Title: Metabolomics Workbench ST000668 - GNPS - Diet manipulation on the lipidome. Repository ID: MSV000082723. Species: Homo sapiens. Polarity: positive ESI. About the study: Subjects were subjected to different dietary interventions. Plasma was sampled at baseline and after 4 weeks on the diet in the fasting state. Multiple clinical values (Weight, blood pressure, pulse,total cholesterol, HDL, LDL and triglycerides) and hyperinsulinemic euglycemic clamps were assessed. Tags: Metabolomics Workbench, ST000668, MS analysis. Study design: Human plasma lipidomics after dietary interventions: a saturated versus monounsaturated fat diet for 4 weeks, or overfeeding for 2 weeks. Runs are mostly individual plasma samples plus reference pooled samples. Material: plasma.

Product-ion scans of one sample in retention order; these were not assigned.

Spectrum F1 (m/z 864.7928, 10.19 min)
[88.1129,10]|[523.4686,2]|[547.4697,3]|[549.4836,2]|[551.4978,3]|[563.4907,2]|
[564.4974,2]|[575.4995,4]|[577.5128,14]|[861.7589,100]|[864.7901,66]

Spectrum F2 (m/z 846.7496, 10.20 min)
[237.2200,3]|[239.2355,2]|[245.2248,3]|[263.2357,10]|[265.2509,3]|[285.2407,2]|
[311.2561,2]|[313.2721,4]|[337.2714,2]|[339.2870,2]|[523.4673,3]|[547.4651,83]|
[549.4803,94]|[551.0127,3]|[551.5009,18]|[573.4803,100]|[575.4954,81]|[577.5121,12]|
[601.5114,91]|[603.5261,5]|[811.7097,9]|[829.7190,44]|[844.0375,8]|[846.7424,79]

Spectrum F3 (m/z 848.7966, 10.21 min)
[263.2347,3]|[264.2377,2]|[547.4670,18]|[548.4713,40]|[549.4781,77]|[550.4863,78]|
[551.4897,86]|[552.5012,7]|[553.5056,7]|[573.4830,23]|[574.4868,64]|[575.4913,100]|
[576.5019,48]|[577.5053,58]|[578.5172,4]|[579.5189,4]|[601.5134,14]|[602.5178,36]|
[603.5214,50]|[813.7155,5]|[831.7276,28]|[846.0278,6]

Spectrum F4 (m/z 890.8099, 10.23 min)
[88.1129,21]|[563.4987,3]|[575.4974,5]|[577.5131,5]|[579.5291,7]|[580.8248,3]|
[585.4833,3]|[587.4983,13]|[589.5142,9]|[597.4822,4]|[599.4998,6]|[601.5134,2]|
[603.5302,6]|[611.4974,2]|[625.5129,2]|[866.8231,6]|[867.7364,7]|[873.7499,2]|
[884.7610,76]|[885.2853,4]|[890.8068,100]

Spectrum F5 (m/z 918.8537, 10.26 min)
[88.1130,7]|[102.1284,2]|[601.5085,3]|[602.5110,2]|[603.5234,5]|[605.5457,7]|
[901.7229,6]|[901.7922,24]|[916.8217,100]

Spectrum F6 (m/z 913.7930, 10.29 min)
[59.0630,10]|[589.5128,2]|[590.5179,3]|[612.4993,1]|[613.6040,1]|[614.5148,1]|
[624.4991,1]|[626.5177,1]|[633.6349,1]|[638.5223,1]|[877.7130,1]|[893.8361,10]|
[894.7518,2]|[895.8453,1]|[904.7360,30]|[904.8265,1]|[911.7789,28]|[913.7881,100]

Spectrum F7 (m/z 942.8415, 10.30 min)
[88.1135,17]|[893.8392,1]|[904.7347,3]|[911.7793,3]|[913.7887,21]|[939.8226,1]|
[942.8377,100]

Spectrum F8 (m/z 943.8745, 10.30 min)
[88.1132,100]|[89.1158,11]|[913.7875,12]|[940.8099,3]

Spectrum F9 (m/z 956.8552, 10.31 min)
[102.1284,29]|[939.7531,2]|[942.8369,12]|[943.7064,2]|[943.8423,65]|[956.8547,100]

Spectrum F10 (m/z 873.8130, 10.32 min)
[245.2246,2]|[261.2202,5]|[262.2232,2]|[263.2357,6]|[264.2389,3]|[313.2723,5]|
[314.2758,2]|[337.2720,3]|[550.4867,2]|[551.4983,3]|[552.5025,6]|[573.4832,25]|
[574.4862,44]|[575.4967,76]|[576.4995,100]|[577.5132,23]|[578.5164,38]|[599.4971,62]|
[600.5001,96]|[601.5150,12]|[602.5158,26]|[604.5325,2]|[838.7284,12]|[856.7367,89]|
[870.9664,7]

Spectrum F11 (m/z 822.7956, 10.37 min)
[211.2044,2]|[239.2356,3]|[265.2508,3]|[521.4515,7]|[523.4650,100]|[547.7270,2]|
[549.4803,91]|[551.0135,5]|[551.4975,49]|[577.5114,82]|[579.5269,2]|[796.7294,2]|
[805.7188,5]|[820.1100,4]

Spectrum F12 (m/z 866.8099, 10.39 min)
[88.1129,7]|[561.4822,24]|[563.4973,38]|[565.5137,4]|[573.4799,5]|[575.4979,18]|
[577.5124,3]|[587.4980,21]|[589.5123,5]|[601.5144,23]|[603.5267,5]|[842.8257,3]|
[843.7369,5]|[860.7617,100]|[866.8036,27]

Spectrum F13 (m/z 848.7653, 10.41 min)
[239.2354,5]|[245.2248,2]|[263.2353,9]|[265.2505,2]|[313.2715,7]|[547.4670,11]|
[549.4801,76]|[551.4955,88]|[573.6605,4]|[575.4952,100]|[576.5061,8]|[576.8646,4]|
[576.9019,3]|[577.0634,9]|[577.2496,7]|[577.5101,38]|[603.5272,38]|[813.7237,3]|
[827.7014,3]|[831.7343,13]|[846.0427,8]|[848.7568,64]

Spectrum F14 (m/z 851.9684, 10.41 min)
[239.2353,3]|[263.2350,2]|[313.2707,2]|[547.4658,2]|[549.4827,30]|[550.4859,6]|
[551.4969,62]|[552.5001,19]|[553.5073,20]|[554.5093,14]|[575.4978,100]|[576.5031,20]|
[577.5080,63]|[578.5106,40]|[579.5201,6]|[580.5245,5]|[603.5291,10]|[605.5386,3]|
[606.5396,3]

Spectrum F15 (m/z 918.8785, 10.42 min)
[88.1135,19]|[589.5120,3]|[612.8810,6]|[613.8876,100]|[614.8922,97]|[615.8938,4]|
[853.7169,13]|[886.7773,15]|[892.8218,9]|[906.7517,17]|[906.8320,6]

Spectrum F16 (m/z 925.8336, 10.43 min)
[203.1778,5]|[269.2251,5]|[287.2351,10]|[313.2522,6]|[339.2872,9]|[575.4990,9]|
[576.5010,10]|[577.5146,24]|[578.5168,23]|[601.5142,8]|[602.5168,8]|[603.5302,85]|
[604.5338,100]|[623.4983,10]|[624.5016,13]|[625.5139,43]|[626.5179,52]|[627.5278,18]|
[628.5330,22]|[651.5277,25]|[652.5314,32]|[890.7593,5]|[907.7601,18]|[908.7702,67]|
[922.8236,5]

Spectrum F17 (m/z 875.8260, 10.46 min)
[239.2355,3]|[245.2249,2]|[263.2354,9]|[264.2387,4]|[265.2508,4]|[313.2719,4]|
[314.2754,2]|[339.2874,3]|[573.4816,2]|[574.4857,4]|[574.6588,2]|[575.4954,86]|
[576.4993,92]|[577.5104,84]|[578.5141,77]|[579.5261,2]|[600.5894,3]|[601.5107,91]|
[602.5149,100]|[603.5317,10]|[604.5288,18]|[840.7437,8]|[858.7524,48]|[872.9762,9]

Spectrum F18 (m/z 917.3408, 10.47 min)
[576.4998,2]|[578.5146,2]|[602.5154,3]|[611.8750,11]|[612.8794,80]|[613.8861,66]|
[614.8917,7]|[914.3978,2]|[917.3350,100]

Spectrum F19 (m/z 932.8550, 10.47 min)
[88.1126,3]|[102.1282,15]|[611.8742,9]|[612.8804,100]|[613.8871,61]|[614.8909,5]|
[917.3373,35]|[932.8542,50]

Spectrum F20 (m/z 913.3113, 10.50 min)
[608.8555,12]|[609.8620,14]|[610.8687,12]|[611.8745,8]|[612.8798,5]|[879.7337,100]|
[894.8549,4]|[895.8594,8]|[913.3146,62]

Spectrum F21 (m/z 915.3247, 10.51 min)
[59.0626,1]|[608.8554,3]|[609.8611,5]|[610.8691,29]|[611.8754,30]|[612.8813,18]|
[613.8860,6]|[614.8893,1]|[879.7322,5]|[894.8534,1]|[895.8581,2]|[913.3125,11]|
[913.7977,2]|[915.3254,100]

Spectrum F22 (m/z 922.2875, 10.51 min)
[609.8631,4]|[610.8677,45]|[611.8741,48]|[612.8792,28]|[613.8850,11]|[615.8904,2]|
[616.8979,3]|[915.3261,100]|[915.8042,15]|[922.2952,51]

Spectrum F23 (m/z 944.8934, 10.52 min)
[88.1137,100]|[610.8685,11]|[611.8726,13]|[612.8792,7]|[613.8849,3]|[915.3245,39]|
[915.8044,6]|[922.2934,62]|[922.7320,8]|[922.7917,5]|[941.8381,3]

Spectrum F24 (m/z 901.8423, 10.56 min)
[263.2359,3]|[265.2514,2]|[339.2881,3]|[551.4993,2]|[552.5021,3]|[575.4985,4]|
[576.5020,5]|[577.5146,9]|[578.5183,14]|[599.4988,15]|[600.5028,25]|[601.5142,78]|
[602.5168,100]|[603.5300,60]|[604.5323,81]|[605.5452,4]|[606.5481,6]|[627.5297,12]|
[628.5341,24]|[866.7593,6]|[883.7632,2]|[884.7709,48]|[898.9042,5]

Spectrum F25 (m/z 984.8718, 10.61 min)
[102.1278,3]|[575.4948,6]|[587.4982,2]|[589.5120,38]|[591.5293,30]|[601.5112,29]|
[603.5294,8]|[615.5317,8]|[870.8542,3]|[871.7652,5]|[888.7930,100]|[984.8840,13]

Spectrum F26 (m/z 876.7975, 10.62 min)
[239.2353,4]|[247.2403,3]|[265.2506,10]|[313.2719,4]|[339.2870,5]|[551.4987,6]|
[575.4966,35]|[577.5107,99]|[578.5273,17]|[578.7328,2]|[578.8798,5]|[578.9209,6]|
[579.0795,13]|[579.2671,11]|[579.5234,19]|[601.6021,4]|[603.5261,100]|[604.5601,8]|
[604.9287,4]|[604.9702,2]|[605.1334,9]|[605.3239,6]|[605.5314,12]|[824.7654,3]|
[841.7523,3]|[859.7656,27]|[873.9869,10]|[876.7882,66]

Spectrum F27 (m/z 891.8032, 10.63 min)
[265.2513,4]|[575.4969,9]|[577.5135,100]|[579.5252,7]|[603.5291,72]|[891.8057,23]

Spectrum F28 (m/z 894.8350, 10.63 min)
[88.1125,9]|[575.4986,5]|[576.5011,2]|[577.5140,85]|[578.5147,3]|[579.5236,4]|
[591.5267,6]|[592.5322,11]|[593.5389,4]|[594.5444,4]|[603.5273,60]|[604.5303,6]|
[605.5380,2]|[618.5546,3]|[873.8667,3]|[891.8042,100]|[894.8400,41]

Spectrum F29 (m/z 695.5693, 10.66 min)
[135.1170,2]|[147.1165,4]|[161.1323,5]|[175.1483,3]|[215.1801,2]|[233.2261,2]|
[243.2094,4]|[257.2253,3]|[259.2407,3]|[287.2726,3]|[369.3509,100]|[666.6077,16]|
[695.5673,10]

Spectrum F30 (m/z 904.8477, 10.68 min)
[575.4975,3]|[576.5028,3]|[577.5078,4]|[578.5185,4]|[579.5204,4]|[601.5147,9]|
[602.5186,33]|[603.5252,61]|[604.5337,85]|[605.5369,100]|[606.5497,31]|[607.5530,35]|
[630.5475,7]|[631.5538,10]|[881.7500,9]|[883.7568,17]|[887.7901,15]|[901.9124,4]

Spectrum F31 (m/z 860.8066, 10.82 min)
[369.3494,42]|[370.3526,58]|[561.5194,52]|[563.5347,100]|[575.4988,16]|[577.5118,2]|
[587.5342,72]|[589.5515,8]|[601.5139,14]|[603.5238,3]|[693.6310,43]|[759.5661,3]|
[843.7717,23]

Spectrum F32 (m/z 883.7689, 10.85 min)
[551.4995,8]|[579.5306,14]|[599.4949,1]|[601.5100,1]|[627.5263,1]|[852.7947,10]|
[880.9352,1]|[883.7629,100]

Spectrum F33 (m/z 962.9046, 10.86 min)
[102.1284,16]|[883.7659,100]|[922.7841,5]|[922.8706,33]|[962.9008,56]

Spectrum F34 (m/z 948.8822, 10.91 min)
[88.1131,15]|[551.5005,2]|[577.5143,50]|[579.5299,49]|[605.5453,57]|[878.8033,25]|
[948.8867,100]

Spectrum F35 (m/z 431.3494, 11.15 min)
[149.0951,3]|[151.0738,2]|[163.1111,4]|[165.0902,21]|[167.0696,3]|[177.0899,5]|
[191.1060,4]|[205.1201,3]|[219.1377,3]|[383.3267,2]|[383.3655,2]|[391.2824,4]|
[411.3613,3]|[415.3551,10]|[429.3689,100]|[431.3542,16]

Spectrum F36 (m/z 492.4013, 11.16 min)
[60.0840,2]|[102.1287,100]|[415.3570,3]|[429.3685,29]|[431.3559,4]|[431.3796,3]|
[445.3669,8]|[478.3886,21]|[492.4009,7]

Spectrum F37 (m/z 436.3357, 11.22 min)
[57.0733,5]|[71.0870,3]|[88.1096,16]|[102.1267,7]|[121.0327,3]|[149.0225,100]|
[167.0325,10]|[167.0384,4]|[167.0511,3]|[279.1698,21]|[391.2851,69]

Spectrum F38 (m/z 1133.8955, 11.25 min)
[369.3493,1]|[453.3306,4]|[454.3388,5]|[615.4701,1]|[631.4647,6]|[685.5443,1]|
[701.5409,5]|[703.5574,5]|[899.7964,21]|[949.7886,1]|[965.7850,14]|[1062.8134,1]|
[1101.9077,1]|[1133.9004,100]

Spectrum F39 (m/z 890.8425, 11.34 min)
[391.2838,6]|[397.3785,4]|[478.3863,100]|[589.5568,3]|[591.5659,15]|[593.5821,6]|
[603.5300,2]|[617.5844,9]|[645.6128,4]|[808.5626,2]|[873.8145,3]|[890.8464,17]

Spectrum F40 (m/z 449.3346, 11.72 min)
[59.0626,100]|[149.0233,22]|[159.0319,2]|[173.0527,4]|[176.0189,3]|[177.0062,8]|
[177.0428,22]|[191.0688,6]|[195.0172,24]|[195.0538,18]|[200.0200,2]|[200.0592,3]|
[205.0849,4]|[209.0777,5]|[218.0673,3]|[219.0552,39]|[219.0892,17]|[237.0647,29]|
[237.1000,13]|[238.1088,3]|[260.0799,3]|[277.0975,5]|[279.0933,85]|[279.1472,14]|
[279.2135,2]

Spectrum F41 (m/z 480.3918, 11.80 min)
[88.1127,12]|[89.1156,4]|[149.0228,100]|[167.0326,14]|[191.0693,6]|[209.0791,6]|
[279.1579,10]|[391.2822,38]|[480.3937,10]

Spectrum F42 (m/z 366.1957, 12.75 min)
[88.1126,16]|[219.0558,15]|[279.0919,100]|[349.3004,4]|[366.1986,17]

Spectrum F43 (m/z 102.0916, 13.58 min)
[57.0721,2]|[58.0673,8]|[60.0469,100]|[60.0833,88]|[74.0976,3]|[102.0915,44]

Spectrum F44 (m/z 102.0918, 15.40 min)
[57.0722,2]|[58.0673,8]|[60.0468,100]|[60.0833,93]|[74.0975,3]|[102.0915,43]

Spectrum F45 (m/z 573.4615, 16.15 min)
[59.0625,55]|[182.1916,2]|[384.3170,3]|[413.2632,2]|[415.2726,2]|[573.4623,100]

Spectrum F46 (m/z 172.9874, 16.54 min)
[54.9423,17]|[67.0564,30]|[69.9655,50]|[71.9414,57]|[89.0362,7]|[109.1065,31]|
[113.9502,24]|[128.0845,25]|[128.9933,25]|[131.0788,85]|[131.9608,68]|[145.0937,27]|
[149.9728,100]|[154.9765,46]|[155.1136,69]|[167.9837,38]

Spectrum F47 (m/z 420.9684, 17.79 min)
[128.9508,4]|[190.9497,5]|[208.9624,11]|[232.9613,4]|[234.9822,6]|[250.9729,17]|
[251.0123,8]|[262.9801,6]|[272.9899,4]|[274.9710,4]|[275.0102,12]|[292.9860,11]|
[293.0191,100]|[293.0671,8]|[300.8830,6]|[318.9985,5]|[333.0458,7]|[334.9120,5]|
[335.0301,7]|[335.0670,56]|[337.0106,21]|[338.9645,35]|[356.9769,16]|[376.9579,9]|
[377.0771,6]|[379.0597,10]|[399.0226,28]|[420.9670,80]

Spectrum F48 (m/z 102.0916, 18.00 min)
[58.0675,2]|[60.0458,100]|[60.0829,39]|[102.0918,18]

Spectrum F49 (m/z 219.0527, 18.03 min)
[54.9913,4]|[56.9678,37]|[56.9761,5]|[71.9531,18]|[98.9753,83]|[99.9781,6]|
[116.9859,54]|[118.0872,11]|[131.0816,3]|[133.0997,4]|[134.9941,42]|[153.0053,18]|
[158.0087,4]|[158.9935,4]|[159.0286,8]|[161.0975,4]|[177.0048,28]|[177.0428,100]|
[177.0750,9]|[190.9525,6]|[195.0162,70]|[195.0537,86]|[196.0514,6]|[202.1106,9]|
[203.1413,16]|[217.0755,6]|[219.0533,3]

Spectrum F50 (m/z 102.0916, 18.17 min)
[60.0462,100]|[60.0830,28]|[102.0918,18]

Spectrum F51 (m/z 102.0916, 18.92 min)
[60.0464,100]|[60.0832,24]|[102.0915,17]
